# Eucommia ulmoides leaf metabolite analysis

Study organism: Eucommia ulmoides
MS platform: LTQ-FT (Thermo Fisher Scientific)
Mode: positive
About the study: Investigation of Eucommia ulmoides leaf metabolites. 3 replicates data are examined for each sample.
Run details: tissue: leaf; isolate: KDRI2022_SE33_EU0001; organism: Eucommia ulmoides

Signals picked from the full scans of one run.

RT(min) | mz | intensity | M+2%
19.16 | 447.184 | 1.6e4 | -
19.16 | 579.205 | 1.3e4 | -
19.19 | 470.166 | 4.1e4 | -
19.19 | 529.153 | 3.0e4 | -
19.19 | 507.171 | 2.4e4 | -
19.19 | 475.121 | 2.4e4 | -
19.19 | 518.159 | 1.4e4 | -
19.26 | 617.127 | 1.9e4 | -
19.29 | 307.081 | 5.3e4 | -
19.29 | 307.075 | 1.6e4 | -
19.32 | 323.074 | 1.6e4 | -
19.34 | 731.180 | 1.8e4 | -
19.37 | 539.137 | 4.8e4 | -
19.37 | 726.225 | 1.7e4 | -
19.39 | 534.182 | 2.7e4 | -
19.39 | 517.138 | 1.3e4 | -
19.45 | 235.181 | 4.2e4 | -
19.51 | 757.241 | 1.4e4 | -
19.54 | 505.168 | 4.1e4 | -
19.54 | 500.213 | 3.0e4 | -
19.54 | 655.222 | 1.7e4 | -
19.57 | 591.183 | 2.5e4 | -
19.57 | 348.135 | 1.4e4 | -
19.57 | 455.116 | 1.3e4 | -
19.60 | 267.084 | 1.5e4 | -
19.67 | 347.131 | 6.8e4 | -
19.67 | 342.176 | 4.4e4 | -
19.67 | 309.999 | 3.5e4 | -
19.67 | 498.176 | 2.4e4 | -
19.67 | 591.226 | 1.6e4 | -
19.70 | 573.252 | 4.1e4 | -
19.70 | 568.297 | 3.1e4 | -
19.70 | 385.147 | 1.6e4 | -
19.75 | 411.090 | 4.9e4 | -
19.75 | 655.185 | 2.6e4 | -
19.75 | 650.230 | 1.9e4 | -
19.75 | 461.242 | 1.8e4 | -
19.77 | 379.039 | 2.0e4 | -
19.77 | 473.060 | 1.8e4 | -
19.79 | 309.999 | 3.1e4 | -
19.79 | 612.214 | 2.9e4 | -
19.79 | 577.177 | 2.0e4 | -
19.82 | 406.135 | 7.7e4 | -
19.82 | 235.181 | 6.9e4 | -
19.82 | 411.090 | 6.7e4 | -
19.82 | 308.001 | 4.4e4 | -
19.82 | 380.032 | 4.1e4 | -
19.82 | 406.123 | 1.4e4 | -
19.82 | 232.593 | 1.4e4 | -
19.82 | 255.058 | 1.3e4 | -
19.85 | 230.116 | 1.4e4 | -
19.90 | 460.225 | 6.8e4 | -
19.90 | 460.234 | 4.7e4 | -
19.90 | 794.237 | 3.1e4 | -
19.90 | 799.192 | 2.9e4 | -
19.90 | 473.061 | 2.0e4 | -
19.90 | 869.261 | 1.9e4 | -
19.90 | 899.205 | 1.9e4 | -
19.90 | 230.116 | 1.6e4 | -
19.90 | 435.134 | 1.6e4 | -
19.90 | 232.595 | 1.6e4 | -
19.90 | 408.082 | 1.4e4 | -
19.90 | 443.199 | 1.3e4 | -
19.92 | 411.079 | 1.5e4 | -
19.92 | 777.210 | 1.4e4 | -
19.95 | 449.199 | 3.1e4 | -
19.97 | 810.902 | 2.3e4 | -
19.97 | 1119.282 | 2.3e4 | -
19.97 | 505.168 | 1.8e4 | -
19.97 | 303.142 | 1.7e4 | -
19.97 | 469.354 | 1.4e4 | -
20.00 | 235.181 | 7.3e4 | -
20.00 | 536.124 | 5.7e4 | -
20.00 | 1123.679 | 5.5e4 | -
20.00 | 308.001 | 4.4e4 | 92
20.00 | 380.032 | 4.1e4 | -
20.00 | 376.029 | 3.7e4 | -
20.00 | 527.137 | 2.6e4 | -
20.00 | 394.589 | 2.6e4 | -
20.00 | 810.874 | 1.7e4 | -
20.00 | 311.995 | 1.5e4 | -
20.03 | 595.145 | 7.5e4 | -
20.03 | 444.244 | 4.0e4 | -
20.03 | 235.177 | 3.8e4 | -
20.03 | 726.190 | 3.2e4 | -
20.03 | 558.126 | 2.6e4 | -
20.03 | 1244.335 | 2.5e4 | -
20.03 | 709.186 | 2.4e4 | -
20.03 | 709.165 | 2.4e4 | -
20.03 | 731.144 | 2.3e4 | -
20.03 | 623.209 | 2.1e4 | -
20.03 | 427.205 | 1.9e4 | -
20.03 | 427.213 | 1.5e4 | -
20.07 | 522.182 | 2.7e4 | -
20.07 | 726.212 | 2.1e4 | -
20.07 | 731.167 | 1.9e4 | -
20.09 | 355.102 | 5.6e4 | -
20.17 | 355.102 | 7.7e4 | -
20.17 | 235.181 | 7.0e4 | -
20.17 | 697.225 | 1.7e4 | -
20.20 | 557.185 | 4.0e4 | -
20.20 | 552.229 | 3.4e4 | -
20.20 | 394.589 | 2.2e4 | -
20.20 | 377.084 | 2.1e4 | -
20.20 | 1107.318 | 1.8e4 | -
20.20 | 1085.277 | 1.4e4 | -
20.30 | 308.001 | 4.2e4 | -
20.30 | 625.211 | 4.1e4 | -
20.30 | 377.144 | 2.3e4 | -
20.30 | 753.223 | 2.3e4 | -
20.30 | 770.309 | 2.0e4 | -
20.30 | 453.139 | 1.9e4 | -
20.30 | 399.126 | 1.8e4 | -
20.30 | 394.171 | 1.7e4 | -
20.30 | 533.177 | 1.3e4 | -
20.33 | 355.094 | 2.3e4 | -
20.33 | 620.255 | 2.3e4 | -
20.33 | 657.214 | 2.0e4 | -
20.33 | 547.200 | 1.8e4 | -
20.36 | 383.131 | 2.5e4 | -
20.36 | 355.099 | 1.4e4 | -
20.39 | 424.181 | 1.5e4 | -
20.42 | 617.169 | 1.8e4 | -
20.45 | 383.131 | 3.4e4 | -
20.48 | 453.139 | 3.1e4 | -
20.48 | 515.174 | 1.4e4 | -
20.50 | 235.181 | 5.8e4 | -
20.50 | 543.169 | 3.8e4 | -
20.50 | 538.213 | 3.7e4 | -
20.50 | 521.187 | 1.9e4 | -
20.50 | 415.102 | 1.9e4 | -
20.53 | 365.580 | 1.3e4 | -
20.58 | 354.590 | 1.3e4 | -
20.61 | 415.103 | 4.8e4 | -
20.61 | 308.001 | 4.7e4 | -
20.61 | 728.172 | 3.8e4 | -
20.61 | 377.042 | 2.7e4 | -
20.61 | 365.580 | 2.5e4 | -
20.61 | 363.103 | 2.3e4 | -
20.61 | 427.218 | 1.7e4 | -
20.61 | 363.113 | 1.6e4 | -
20.61 | 363.109 | 1.4e4 | -
20.61 | 524.137 | 1.4e4 | -
20.61 | 365.587 | 1.4e4 | -
20.61 | 793.150 | 1.4e4 | -
20.63 | 726.212 | 6.4e4 | 7
20.63 | 380.032 | 3.6e4 | -
20.63 | 710.188 | 1.9e4 | -
20.63 | 1171.274 | 1.4e4 | -
20.66 | 235.181 | 5.7e4 | -
20.66 | 595.145 | 4.5e4 | -
20.66 | 323.110 | 1.4e4 | -
20.69 | 441.112 | 3.2e4 | -
20.71 | 419.130 | 2.7e4 | -
20.74 | 308.001 | 4.6e4 | -
20.74 | 377.042 | 3.5e4 | -
20.74 | 561.252 | 2.3e4 | -
20.74 | 386.202 | 1.7e4 | -
20.76 | 718.293 | 7.4e4 | -
20.76 | 723.248 | 3.6e4 | -
20.76 | 556.297 | 1.8e4 | -
20.76 | 701.266 | 1.6e4 | -
20.76 | 718.258 | 1.3e4 | -
20.79 | 709.185 | 5.3e4 | -
20.79 | 386.202 | 2.2e4 | -
20.79 | 363.103 | 2.1e4 | -
20.79 | 470.166 | 1.8e4 | -
20.82 | 732.171 | 2.9e4 | -
20.82 | 365.581 | 2.3e4 | -
20.82 | 354.599 | 2.2e4 | -
20.82 | 345.131 | 1.7e4 | -
20.84 | 709.165 | 5.3e4 | -
20.87 | 591.183 | 7.0e4 | -
20.87 | 624.214 | 6.4e4 | -
20.87 | 589.177 | 5.8e4 | -
20.87 | 308.001 | 5.1e4 | -
20.87 | 629.169 | 3.8e4 | -
20.87 | 726.244 | 3.5e4 | -
20.87 | 728.231 | 3.3e4 | -
20.87 | 568.145 | 2.7e4 | -
20.87 | 453.140 | 2.7e4 | -
20.87 | 709.216 | 2.4e4 | -
20.87 | 379.039 | 2.1e4 | -
20.87 | 753.163 | 1.6e4 | -
20.87 | 311.995 | 1.4e4 | -
20.90 | 470.166 | 2.1e4 | -
20.93 | 593.235 | 1.8e4 | -
20.93 | 475.121 | 1.4e4 | -
20.93 | 205.560 | 1.3e4 | -
20.95 | 455.115 | 1.9e4 | -
20.98 | 411.115 | 5.9e4 | -
20.98 | 799.265 | 3.9e4 | -
20.98 | 411.122 | 3.8e4 | -
20.98 | 406.160 | 3.7e4 | -
20.98 | 794.309 | 3.0e4 | -
20.98 | 415.123 | 2.2e4 | -
20.98 | 408.118 | 1.9e4 | -
20.98 | 255.076 | 1.8e4 | -
20.98 | 1119.318 | 1.5e4 | -
20.98 | 205.560 | 1.5e4 | -
